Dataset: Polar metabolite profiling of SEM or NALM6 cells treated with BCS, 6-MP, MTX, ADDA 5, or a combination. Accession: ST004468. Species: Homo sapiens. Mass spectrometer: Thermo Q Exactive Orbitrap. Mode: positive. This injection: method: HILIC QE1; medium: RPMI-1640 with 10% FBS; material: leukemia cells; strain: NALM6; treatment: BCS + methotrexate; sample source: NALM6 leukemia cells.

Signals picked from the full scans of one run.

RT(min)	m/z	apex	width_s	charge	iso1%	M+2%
6.16	123.044	9.9e5	18	-	-	-
6.16	188.101	9.4e5	18	-	-	-
6.19	247.092	5.4e6	26	1	8	-
6.19	259.092	1.1e6	32	-	-	-
6.27	232.081	7.6e6	24	1	9	-
6.27	249.108	7.1e6	18	1	10	-
6.27	415.080	3.5e6	64	-	-	-
6.27	433.091	3.3e6	50	1	19	4
6.27	261.108	2.0e6	19	1	13	-
6.27	144.982	1.2e6	53	-	-	-
6.29	329.061	3.8e6	16	1	15	-
6.29	192.086	3.7e6	32	1	7	5
6.37	189.087	7.7e6	18	1	7	-
6.37	162.112	4.4e6	21	1	8	-
6.37	158.154	4.1e6	72	1	9	-
6.37	171.076	2.8e6	19	1	9	-
6.37	280.136	2.5e6	85	-	-	-
6.37	292.102	1.5e6	35	-	-	-
6.37	184.108	1.4e6	53	-	-	-
6.37	351.043	9.8e5	16	-	-	-
6.40	166.053	8.8e6	14	1	6	-
6.40	250.092	4.8e6	69	-	-	-
6.40	322.076	1.5e6	63	1	12	-
6.40	234.097	1.4e6	40	1	12	-
6.43	172.067	2.6e6	14	-	-	-
6.43	230.027	1.6e6	61	-	-	-
6.43	149.026	1.2e6	14	-	-	-
6.54	141.066	1.4e6	30	-	-	-
6.54	225.048	1.3e6	16	-	-	-
6.54	204.086	1.1e6	32	-	-	-
6.54	243.097	9.9e5	26	-	-	-
6.54	404.130	9.5e5	30	1	19	-
6.56	203.066	3.7e7	21	1	8	1
6.56	185.055	1.9e7	21	1	7	1
6.56	167.045	8.0e6	21	1	9	-
6.56	278.087	2.6e6	27	1	13	-
6.62	137.034	6.0e6	19	1	6	-
6.62	666.131	1.8e6	16	1	26	-
6.62	269.039	1.1e6	18	-	-	-
6.64	247.057	4.2e6	18	-	-	-
6.64	155.045	4.1e6	21	1	6	-
6.64	323.012	3.4e6	18	1	7	-
6.64	319.005	1.7e6	19	1	11	9
6.64	178.071	1.0e6	29	-	-	-
6.67	124.082	1.3e6	14	-	-	-
6.72	192.050	7.1e6	22	1	8	-
6.72	296.131	2.0e6	82	-	-	-
6.72	187.071	1.6e6	21	-	-	-
6.72	124.090	1.4e6	8	1	12	10
6.75	217.081	3.9e6	14	1	7	-
6.75	275.087	3.8e6	19	1	11	-
6.75	216.086	2.4e6	43	1	10	11
6.75	248.076	2.3e6	37	1	9	-
6.75	293.097	1.8e6	30	-	-	-
6.75	162.076	1.8e6	40	-	-	-
6.75	173.055	1.3e6	24	-	-	-
6.75	294.081	1.2e6	34	-	-	-
6.75	164.055	1.0e6	30	-	-	-
6.75	191.066	9.8e5	45	-	-	-
6.75	262.092	9.3e5	45	-	-	-
6.78	306.129	2.3e6	21	1	13	-
6.78	122.081	1.8e6	13	-	-	-
6.80	359.071	1.7e6	18	1	13	-
6.80	377.118	9.9e5	24	1	12	-
6.96	238.092	1.2e6	34	-	-	-
6.99	304.066	1.8e6	23	1	13	-
6.99	253.104	1.8e6	67	-	-	-
6.99	166.097	1.6e6	43	1	10	-
6.99	172.060	1.5e6	26	-	-	-
6.99	202.034	1.5e6	18	1	10	-
6.99	319.077	1.3e6	19	1	13	-
7.15	165.087	8.2e6	21	-	-	-
7.15	231.097	1.7e6	24	1	10	-
7.15	194.066	1.1e6	26	-	-	-
7.15	274.092	9.2e5	24	-	-	-
7.18	390.114	1.5e6	19	1	20	-
7.26	132.065	1.5e7	6	-	-	-
7.26	74.060	1.1e6	29	-	-	-
7.28	120.065	1.3e7	16	1	4	-
7.28	441.162	1.0e7	11	1	21	3
7.28	219.097	7.5e6	14	1	10	-
7.28	201.087	1.5e6	14	1	9	-
7.28	310.112	9.3e5	23	-	-	-
7.31	412.117	2.7e6	13	1	14	-
7.34	124.087	2.4e8	11	1	0	-
7.34	125.090	1.6e7	10	1	2	-
7.34	125.084	2.7e6	5	-	-	-
7.36	99.079	2.6e6	18	-	-	-
7.36	100.063	2.0e6	16	-	-	-
7.42	104.107	3.6e6	5	-	-	-
7.42	280.091	2.0e6	22	-	-	-
7.47	233.076	8.6e6	13	1	9	-
7.47	215.066	2.3e6	16	-	-	-
7.47	259.107	1.4e6	13	-	-	-
7.47	258.121	1.1e6	26	-	-	-
7.50	258.109	4.5e8	14	1	9	1
7.50	132.066	6.3e7	14	1	6	1
7.50	713.066	4.7e6	11	1	7	80
7.50	184.073	4.0e6	14	1	5	-
7.50	711.069	3.9e6	11	1	6	-
7.50	104.107	3.6e6	11	1	7	-
7.50	125.076	2.7e6	14	-	-	-
7.50	167.045	2.6e6	13	1	7	-
7.50	133.073	2.5e6	8	-	-	-
7.50	86.060	2.2e6	16	-	-	-
7.50	709.072	1.9e6	14	-	-	-
7.50	717.060	1.9e6	13	-	-	-
7.50	340.046	1.8e6	13	-	-	-
7.50	319.063	1.5e6	10	-	-	-
7.50	174.039	1.5e6	13	-	-	-
7.50	296.097	1.4e6	11	-	-	-
7.50	124.999	1.4e6	13	-	-	-
7.50	336.052	1.2e6	13	-	-	-
7.50	446.053	1.2e6	13	-	-	-
7.50	114.055	1.2e6	16	-	-	-
7.50	192.050	1.2e6	10	-	-	-
7.50	225.047	1.2e6	11	-	-	-
7.50	323.094	1.1e6	16	-	-	-
7.50	179.040	1.1e6	11	-	-	-
7.50	444.056	1.0e6	11	-	-	-
7.50	177.043	1.0e6	11	-	-	-
7.50	499.055	9.6e5	11	-	-	-
7.50	719.057	9.2e5	13	-	-	-
7.50	448.050	9.0e5	14	-	-	-
7.52	132.076	2.2e8	14	1	0	-
7.52	133.080	9.9e6	16	1	10	-
7.52	90.055	5.5e6	10	-	-	-
7.52	338.050	2.3e6	13	-	-	-
7.55	203.066	3.5e7	11	1	7	1
7.55	185.055	8.5e6	13	1	7	-
7.55	212.095	4.3e6	16	1	7	5
7.55	114.066	2.5e6	16	-	-	-
7.55	278.086	2.1e6	24	-	-	-
7.55	155.045	1.8e6	16	-	-	-
7.55	132.072	1.7e6	14	-	-	-
7.55	166.071	1.4e6	16	-	-	-
7.55	258.128	1.2e6	11	-	-	-
7.61	170.057	3.7e6	14	1	5	-
7.61	111.091	1.0e6	14	-	-	-
7.63	118.086	5.4e6	31	1	5	-
7.63	348.070	4.7e6	16	1	11	-
7.63	136.062	1.2e6	35	-	-	-
7.63	94.062	1.1e6	14	-	-	-
7.66	345.056	4.7e6	18	1	12	-
7.66	268.102	3.4e6	16	1	11	-
7.66	275.087	2.4e6	24	1	11	-
7.66	367.038	1.3e6	14	1	12	-
7.71	146.092	1.8e6	10	1	13	-
7.77	664.115	7.7e6	18	1	26	6
7.79	123.055	2.1e6	26	1	6	-
7.82	131.053	5.1e6	13	-	-	-
7.82	169.058	2.2e6	13	-	-	-
7.85	125.084	1.7e6	18	-	-	-
7.93	147.082	1.2e6	13	-	-	-
7.95	101.071	3.1e6	26	1	4	-
7.98	147.076	2.2e8	24	1	0	1
7.98	130.050	1.3e8	11	1	6	1
7.98	126.022	2.8e7	11	1	2	4
7.98	148.079	1.2e7	22	1	10	-
7.98	249.108	1.1e7	19	1	11	-
7.98	84.044	9.8e6	21	-	-	-
7.98	171.076	4.5e6	22	1	8	-
7.98	148.073	1.8e6	24	-	-	-
7.98	247.092	1.4e6	16	-	-	-
7.98	251.036	1.2e6	10	-	-	-
8.01	268.102	3.2e6	18	-	-	-
8.01	147.082	1.2e6	18	-	-	-
8.03	133.060	7.2e6	10	-	-	-
8.06	124.082	9.5e5	16	-	-	-
8.06	351.055	9.0e5	16	-	-	-
8.11	125.084	2.3e6	6	-	-	-
8.11	202.071	1.1e6	21	1	11	-
8.17	263.087	2.8e7	10	1	10	1
8.17	133.060	2.4e7	10	1	4	1
8.17	333.086	6.6e6	19	1	11	-
8.17	177.039	3.8e6	22	1	8	8
8.17	245.076	3.4e6	10	1	10	-
8.17	233.076	3.2e6	19	-	-	-
8.17	368.082	3.1e6	14	1	16	3
8.17	361.056	2.5e6	18	1	12	-
8.17	329.061	2.3e6	10	1	12	-
8.17	87.055	2.1e6	8	-	-	-
8.17	383.038	1.7e6	10	1	13	-
8.17	116.034	1.5e6	10	-	-	-
8.17	192.050	1.2e6	16	-	-	-
8.17	293.097	1.0e6	21	-	-	-
8.17	373.037	9.3e5	13	-	-	-
8.19	84.044	7.0e6	6	-	-	-
8.19	118.086	2.3e6	14	-	-	-
8.19	191.066	2.1e6	13	-	-	-
8.19	250.092	1.9e6	19	1	7	-
8.19	218.065	1.9e6	24	-	-	-
8.19	294.081	1.3e6	11	1	11	-
8.19	322.076	1.0e6	11	-	-	-
8.19	112.039	1.0e6	32	-	-	-
8.25	148.054	1.4e6	11	-	-	-
8.33	98.071	5.8e6	14	-	-	-
8.33	99.079	3.9e6	13	1	3	-
8.33	125.084	1.9e6	6	-	-	-
8.35	148.060	3.4e8	13	1	6	1
8.35	84.044	1.7e7	11	-	-	-
8.35	102.055	1.4e7	14	1	4	-
8.35	367.139	7.4e6	11	1	11	2
8.35	131.053	4.3e6	10	-	-	-
8.35	206.055	3.4e6	14	1	3	-
8.35	154.074	3.1e6	14	-	-	-
8.35	100.063	2.3e6	10	-	-	-
8.35	184.066	1.6e6	18	-	-	-
8.35	184.082	1.4e6	21	-	-	-
8.35	76.039	1.3e6	6	-	-	-
8.35	149.057	1.2e6	16	-	-	-
8.35	85.039	1.1e6	10	-	-	-
8.38	184.073	2.4e8	21	1	5	1
8.38	216.063	3.3e6	11	-	-	-
8.41	106.050	2.9e6	14	-	-	-
8.41	262.050	1.9e6	22	-	-	-
8.46	162.076	7.5e6	8	1	10	-
8.46	124.082	1.2e6	21	-	-	-
8.49	84.044	4.1e6	13	-	-	-
8.49	118.061	1.8e6	14	-	-	-
8.49	220.081	1.2e6	13	-	-	-
8.51	180.086	3.3e6	21	1	6	-
8.51	399.144	3.0e6	16	-	-	-
8.51	144.065	2.4e6	19	1	6	-
8.51	688.134	9.9e5	10	1	30	14
8.54	527.051	1.9e6	19	1	23	9
8.60	125.084	1.9e6	19	-	-	-
8.60	306.075	1.8e6	18	1	12	-
8.60	124.091	1.3e6	11	-	-	-
8.62	308.090	2.0e6	13	-	-	-
8.67	505.068	5.2e7	18	1	20	8
8.67	508.072	6.1e6	18	1	16	7
8.67	100.063	2.5e6	10	1	3	-
8.67	345.034	1.6e6	8	-	-	-
8.70	477.080	2.5e7	8	1	20	3
8.70	173.021	1.6e7	10	1	4	1
8.70	98.984	5.7e6	10	-	-	-
8.70	459.070	5.4e6	10	1	22	-
8.70	321.092	4.0e6	18	1	14	-
8.70	140.010	3.6e6	8	-	-	-
8.70	196.060	3.4e6	19	1	10	-
8.70	99.079	2.5e6	8	-	-	-
8.70	120.065	2.3e6	10	-	-	-
8.70	195.003	2.3e6	16	-	-	-
8.70	162.055	2.2e6	29	-	-	-
8.70	329.061	2.2e6	14	1	15	-
8.70	216.086	2.0e6	19	1	9	-
8.70	419.081	1.9e6	14	1	18	-
8.70	649.094	1.6e6	8	1	24	-
8.70	180.065	1.6e6	21	1	9	-
8.70	214.071	1.2e6	18	1	11	-
8.70	415.080	1.0e6	22	1	21	-
8.76	125.090	1.4e7	8	-	-	-
8.76	98.071	7.7e6	16	-	-	-
8.76	124.082	1.4e6	8	-	-	-
8.76	124.083	9.6e5	21	-	-	-
8.78	166.071	7.6e7	10	-	-	-
8.78	130.050	3.7e6	6	-	-	-
8.84	250.092	8.3e6	13	1	11	-
8.84	118.086	3.5e6	14	-	-	-
8.86	275.087	3.6e6	26	1	13	-
8.89	125.084	1.3e6	18	-	-	-
8.92	104.107	2.0e7	32	1	6	-
8.92	428.036	4.6e6	19	1	12	-
8.92	315.058	1.1e6	14	-	-	-
8.97	320.108	3.4e6	14	1	12	-
9.00	166.064	1.3e6	21	-	-	-
9.02	166.071	2.0e8	19	1	6	1
9.02	120.065	5.8e6	22	1	4	-
9.02	128.034	1.0e6	45	-	-	-
9.05	166.065	1.6e6	14	-	-	-
9.08	100.063	2.3e6	13	-	-	-
9.10	118.086	3.2e6	10	-	-	-
9.13	130.050	5.0e6	24	-	-	-
9.13	293.097	4.5e6	16	1	10	-
9.13	210.060	3.9e6	18	-	-	-
9.13	232.081	2.8e6	44	1	9	-
9.13	192.050	2.7e6	23	1	7	-
9.13	112.039	2.5e6	37	-	-	-
9.13	253.104	1.4e6	102	-	-	-
9.13	231.097	1.3e6	18	-	-	-
9.13	258.060	1.3e6	16	1	13	-
9.13	131.034	1.3e6	24	-	-	-
9.13	294.081	1.0e6	18	-	-	-
9.13	266.087	9.2e5	39	-	-	-
9.13	277.139	9.2e5	13	-	-	-
9.18	98.071	4.3e6	76	-	-	-
9.21	137.045	1.7e6	8	1	6	-
9.21	125.084	1.6e6	14	-	-	-
9.24	350.071	2.2e6	27	1	15	-
9.24	402.087	1.3e6	21	-	-	-
9.24	329.061	9.2e5	18	1	14	-
9.26	349.054	2.9e6	15	1	12	-
9.26	291.082	1.3e6	16	1	13	-
9.35	204.050	2.1e6	15	1	8	-
9.37	278.086	2.1e6	19	-	-	-
9.37	296.097	1.3e6	23	-	-	-
9.37	125.084	1.3e6	21	-	-	-
9.40	263.123	4.0e6	11	1	10	-
9.40	191.066	2.3e6	15	1	7	9
9.43	102.055	3.4e6	13	-	-	-
9.43	314.107	1.7e6	13	1	13	-
9.43	337.087	9.7e5	24	1	13	-
9.45	165.087	3.4e6	11	1	6	-
9.48	234.108	1.1e6	23	1	8	-
9.48	124.082	1.0e6	23	-	-	-
9.51	335.073	1.3e6	13	-	-	-
9.67	118.086	3.7e6	78	-	-	-
9.67	158.154	1.7e6	143	-	-	-
9.75	347.071	3.3e6	26	1	12	-
9.75	369.053	1.6e6	16	1	12	-
9.83	340.087	4.2e6	23	1	12	3
9.99	210.060	5.5e6	13	1	7	-
10.02	136.062	1.4e6	84	-	-	-
10.10	291.129	1.4e6	10	1	11	-
10.13	508.002	1.5e7	15	1	11	3
10.13	136.061	3.0e6	6	-	-	-
10.13	125.084	2.0e6	6	-	-	-
10.13	344.108	1.8e6	11	1	14	-
10.13	529.969	1.5e6	10	1	27	15
10.13	570.998	1.3e6	15	1	26	15
10.13	124.090	9.6e5	8	-	-	-
10.16	125.090	3.2e6	13	1	10	-
10.21	136.062	2.7e6	36	1	6	-
10.26	125.090	9.9e6	8	-	-	-
10.29	177.050	1.0e7	13	1	5	1
10.29	134.044	7.5e6	11	1	4	1
10.29	199.032	3.9e6	15	1	5	-
10.29	159.040	1.8e6	11	1	6	-
10.34	104.107	2.9e6	15	-	-	-
10.37	362.119	2.0e6	11	1	14	3
10.67	104.107	2.6e6	13	-	-	-
10.70	99.079	1.5e6	18	-	-	-
10.70	148.060	1.2e6	28	-	-	-
10.70	100.063	9.8e5	24	-	-	-
10.72	125.084	9.4e5	10	-	-	-
10.75	364.098	3.3e6	15	1	13	4
10.81	99.079	1.1e6	7	-	-	-
10.94	99.079	1.2e6	15	-	-	-
10.94	156.076	1.0e6	57	-	-	-
11.08	125.090	5.0e6	15	-	-	-
11.13	99.079	1.1e6	10	1	4	-
11.19	180.086	2.5e6	46	1	6	-
11.19	162.076	2.1e6	46	1	7	-
11.19	125.090	2.0e6	11	-	-	-
11.32	124.087	7.1e7	16	1	0	-
11.32	125.090	4.5e6	16	-	-	-
11.82	306.093	4.0e6	13	1	12	1
11.82	328.075	3.2e6	13	1	10	2
11.82	263.087	1.3e6	13	1	10	-
11.84	125.090	1.3e6	10	-	-	-
12.34	124.087	3.4e7	15	1	6	-
12.39	523.997	1.1e6	11	1	12	5
12.47	124.087	3.1e7	12	1	6	-
12.72	118.086	2.6e6	67	-	-	-
12.94	125.090	1.2e6	15	-	-	-
13.21	344.058	2.5e6	11	1	12	3
13.21	322.076	2.4e6	13	1	12	3
13.29	147.112	1.0e6	10	1	7	-
13.32	74.096	1.0e6	28	-	-	-
13.35	155.127	9.6e5	20	-	-	-
13.73	175.119	2.1e7	8	-	-	-
13.82	175.119	3.3e7	10	1	7	-
13.84	124.087	3.3e7	38	1	6	-
14.06	175.119	3.4e7	15	-	-	-
14.06	185.127	7.0e6	30	-	-	-
14.17	98.071	1.1e6	28	1	4	-
14.20	125.090	1.3e6	13	-	-	-
14.36	136.062	9.3e5	58	-	-	-
14.50	74.096	2.1e6	13	-	-	-
14.66	74.096	2.1e6	11	-	-	-
14.66	146.165	1.6e6	26	-	-	-
14.83	124.087	1.6e7	15	-	-	-
14.86	118.086	4.3e6	61	-	-	-
14.97	118.086	4.6e6	23	-	-	-
14.97	101.071	3.0e6	16	-	-	-
15.21	101.071	3.5e6	7	-	-	-
15.21	125.090	1.1e6	10	-	-	-
15.37	175.119	1.8e6	33	-	-	-
15.46	101.071	4.2e6	29	1	5	-
15.48	146.165	2.8e6	26	-	-	-
15.76	124.087	4.6e6	8	1	6	-
15.98	146.165	3.1e6	20	-	-	-
16.19	146.165	2.7e6	10	-	-	-
16.60	146.165	3.9e6	25	-	-	-
16.74	163.071	1.6e6	16	-	-	-
16.85	146.165	4.6e6	15	-	-	-
17.10	165.087	3.0e6	10	-	-	-
17.18	146.165	5.5e6	25	-	-	-
